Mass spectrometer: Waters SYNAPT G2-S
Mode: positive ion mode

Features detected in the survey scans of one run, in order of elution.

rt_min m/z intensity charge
12.72 824.737 5.6e2 -
12.72 796.706 5.4e2 -
12.72 125.107 5.3e2 -
12.72 592.500 4.3e2 -
12.72 649.511 2.5e2 -
12.72 624.508 2.5e2 -
12.80 845.716 1.3e3 1
12.80 187.126 1.2e3 -
12.80 768.702 8.2e2 -
12.80 130.065 5.8e2 -
12.80 180.113 4.2e2 -
12.80 136.087 4.2e2 -
12.80 649.519 4.0e2 -
12.80 180.067 3.7e2 -
12.80 689.528 3.5e2 -
12.80 825.698 3.2e2 -
12.80 758.631 2.8e2 -
12.80 152.107 2.2e2 -
12.86 617.512 1.6e3 -
12.86 236.168 1.1e3 -
12.86 578.520 9.1e2 -
12.86 602.519 8.6e2 -
12.86 110.072 8.4e2 -
12.86 175.132 7.8e2 -
12.86 802.667 6.3e2 -
12.86 796.695 5.6e2 -
12.86 103.076 5.6e2 -
12.86 483.180 5.2e2 -
12.86 549.485 4.9e2 -
12.86 139.098 4.6e2 -
12.86 523.468 3.7e2 -
12.86 190.108 2.6e2 -
12.86 786.598 2.3e2 -
12.86 135.092 2.2e2 -
12.86 597.485 2.1e2 -
12.86 163.086 1.7e2 -
12.94 199.180 1.5e3 -
12.94 158.097 1.2e3 -
12.94 838.745 6.7e2 -
12.94 213.144 5.5e2 -
